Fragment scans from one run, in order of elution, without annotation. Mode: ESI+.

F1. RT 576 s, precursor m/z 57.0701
++++ [over 70%]: 53.0024

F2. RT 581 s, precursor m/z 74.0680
++++ [over 70%]: 56.0578
++ [10 to 30%]: 56.0497,57.0336,59.5213,68.5264,71.0291,74.0680
+ [up to 10%]: 57.0702,58.9981,60.0215,64.3094,70.3747,72.0279

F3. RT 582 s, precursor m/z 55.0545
++++ [over 70%]: 55.0545
+++ [30 to 70%]: 53.0389
++ [10 to 30%]: 53.0025
+ [up to 10%]: 51.0233

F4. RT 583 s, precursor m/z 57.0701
++++ [over 70%]: 53.0024

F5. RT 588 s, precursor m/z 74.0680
++++ [over 70%]: 56.0578
++ [10 to 30%]: 56.0497,59.5212,71.0291,74.0680
+ [up to 10%]: 53.4138,54.0739,54.9233,57.0336,58.9981,64.9688,68.5264,69.0268,71.5298

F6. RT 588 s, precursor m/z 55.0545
++++ [over 70%]: 55.0545
+++ [30 to 70%]: 53.0389
++ [10 to 30%]: 53.0025
+ [up to 10%]: 51.0232

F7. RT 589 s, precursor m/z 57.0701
++++ [over 70%]: 53.0025

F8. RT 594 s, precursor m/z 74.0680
++++ [over 70%]: 56.0578
++ [10 to 30%]: 56.0497,57.0337,59.5212,68.5263,71.0291,74.0681
+ [up to 10%]: 57.0449,58.9072,60.0217,60.5202

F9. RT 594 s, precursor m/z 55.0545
++++ [over 70%]: 55.0544
+++ [30 to 70%]: 53.0389
++ [10 to 30%]: 53.0025
+ [up to 10%]: 51.0233

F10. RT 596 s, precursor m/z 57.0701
++++ [over 70%]: 53.0025

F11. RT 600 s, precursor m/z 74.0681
++++ [over 70%]: 56.0578
++ [10 to 30%]: 56.0497,57.0337,59.5212,60.5201,68.5265,71.0291,74.0680
+ [up to 10%]: 50.9438,60.0217,62.9895,64.0298,65.0523,69.5252,72.0276

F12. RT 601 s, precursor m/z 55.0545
++++ [over 70%]: 55.0545
+++ [30 to 70%]: 53.0389
++ [10 to 30%]: 53.0025
+ [up to 10%]: 51.0233

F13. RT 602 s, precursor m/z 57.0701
++++ [over 70%]: 53.0024

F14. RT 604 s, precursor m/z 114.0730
++++ [over 70%]: 91.0573
+++ [30 to 70%]: 72.9371
++ [10 to 30%]: 73.0468,86.0712,90.9476
+ [up to 10%]: 71.0290,72.0808,93.0366,104.0819,108.9583

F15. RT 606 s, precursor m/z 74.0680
++++ [over 70%]: 56.0578
++ [10 to 30%]: 56.0497,57.0337,59.5213,68.5264,71.0291,74.0680
+ [up to 10%]: 57.0451,57.3734,61.2066,69.0268,69.5252,71.5296

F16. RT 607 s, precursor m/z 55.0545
++++ [over 70%]: 55.0545
+++ [30 to 70%]: 53.0389
++ [10 to 30%]: 53.0025
+ [up to 10%]: 51.0231

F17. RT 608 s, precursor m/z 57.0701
++++ [over 70%]: 53.0025

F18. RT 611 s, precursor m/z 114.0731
++++ [over 70%]: 91.0572
+++ [30 to 70%]: 72.9370,90.9475
++ [10 to 30%]: 73.0467
+ [up to 10%]: 71.0289,72.0807,79.0209,80.0344,86.0711,104.0814,108.9580

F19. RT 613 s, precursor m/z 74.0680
++++ [over 70%]: 56.0579
++ [10 to 30%]: 56.0497,59.5213,68.5264,71.0290,74.0680
+ [up to 10%]: 57.0336,59.6532,60.0219,60.5200,63.6626,69.5252

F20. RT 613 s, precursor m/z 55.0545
++++ [over 70%]: 55.0545
+++ [30 to 70%]: 53.0389
++ [10 to 30%]: 53.0025
+ [up to 10%]: 51.0232

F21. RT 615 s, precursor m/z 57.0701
++++ [over 70%]: 53.0024

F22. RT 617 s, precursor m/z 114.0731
++++ [over 70%]: 91.0572
+++ [30 to 70%]: 72.9370
++ [10 to 30%]: 73.0467,86.0711,90.9475
+ [up to 10%]: 71.0290,72.0807,79.0209,104.0816,108.9581

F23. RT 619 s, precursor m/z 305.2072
++++ [over 70%]: 305.2080
+++ [30 to 70%]: 258.1990
++ [10 to 30%]: 168.0932
+ [up to 10%]: 70.0651,87.1227,119.1353,139.0950,149.0340,151.1251,164.1290,170.1086,185.1200,187.1072,215.1020,225.1803,258.1735,270.7872

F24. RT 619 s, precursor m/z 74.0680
++++ [over 70%]: 56.0578
+++ [30 to 70%]: 59.5213
++ [10 to 30%]: 56.0497,68.5263,71.0290,74.0680
+ [up to 10%]: 51.6421,57.0338,58.9980,60.0217,60.5199,69.0268,69.5252,72.0279

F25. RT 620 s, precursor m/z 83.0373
++++ [over 70%]: 71.0291
+++ [30 to 70%]: 55.0545,80.0343
++ [10 to 30%]: 72.0278
+ [up to 10%]: 58.9981,60.0216,60.9578,66.9602,69.0267,81.0330

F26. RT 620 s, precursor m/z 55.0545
++++ [over 70%]: 55.0545
+++ [30 to 70%]: 53.0389
++ [10 to 30%]: 53.0025
+ [up to 10%]: 51.0232

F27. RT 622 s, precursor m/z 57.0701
++++ [over 70%]: 53.0025

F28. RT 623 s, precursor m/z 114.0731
++++ [over 70%]: 91.0572
+++ [30 to 70%]: 72.9370
++ [10 to 30%]: 73.0467,90.9476
+ [up to 10%]: 71.0289,72.0807,80.0343,86.0711,93.0365,104.0817,108.9582

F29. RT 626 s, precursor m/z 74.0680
++++ [over 70%]: 56.0578
++ [10 to 30%]: 56.0497,57.0337,59.5212,68.5263,71.0290,74.0680
+ [up to 10%]: 58.9979,60.0215,60.5200,69.0271,72.0280

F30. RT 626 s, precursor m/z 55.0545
++++ [over 70%]: 55.0545
+++ [30 to 70%]: 53.0389
++ [10 to 30%]: 53.0025
+ [up to 10%]: 51.0231

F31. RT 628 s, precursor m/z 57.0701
++++ [over 70%]: 53.0025

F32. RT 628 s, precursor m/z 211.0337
++++ [over 70%]: 211.0336
++ [10 to 30%]: 62.9819
+ [up to 10%]: 144.9609

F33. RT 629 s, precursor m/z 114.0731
++++ [over 70%]: 91.0572
+++ [30 to 70%]: 72.9371
++ [10 to 30%]: 73.0467,90.9475
+ [up to 10%]: 71.0291,72.0807,79.0209,80.0342,86.0711,93.0365,104.0816,108.9581

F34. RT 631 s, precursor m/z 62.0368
++++ [over 70%]: 62.0368
++ [10 to 30%]: 59.5213
+ [up to 10%]: 52.4418,54.2758

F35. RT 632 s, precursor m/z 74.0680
++++ [over 70%]: 56.0578
+++ [30 to 70%]: 59.5212
++ [10 to 30%]: 56.0497,57.0337,71.0291,74.0680
+ [up to 10%]: 57.0449,60.5200,68.5264,70.2568,71.5293

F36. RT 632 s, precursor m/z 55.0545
++++ [over 70%]: 55.0545
+++ [30 to 70%]: 53.0389
++ [10 to 30%]: 53.0025
+ [up to 10%]: 51.0234

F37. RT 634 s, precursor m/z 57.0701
++++ [over 70%]: 53.0025

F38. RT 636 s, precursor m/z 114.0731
++++ [over 70%]: 91.0572
+++ [30 to 70%]: 72.9370
++ [10 to 30%]: 73.0467,90.9475
+ [up to 10%]: 71.0290,72.0807,80.0343,86.0711,108.9581

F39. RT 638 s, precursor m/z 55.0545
++++ [over 70%]: 55.0545
+++ [30 to 70%]: 53.0389
++ [10 to 30%]: 53.0025
+ [up to 10%]: 51.0231

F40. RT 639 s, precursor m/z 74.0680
++++ [over 70%]: 56.0579
++ [10 to 30%]: 56.0498,57.0337,59.5212,68.5264,71.0290,74.0679
+ [up to 10%]: 52.5291,60.0217,60.5201

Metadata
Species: Homo sapiens
Method: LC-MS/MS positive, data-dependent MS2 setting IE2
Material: saliva
Study: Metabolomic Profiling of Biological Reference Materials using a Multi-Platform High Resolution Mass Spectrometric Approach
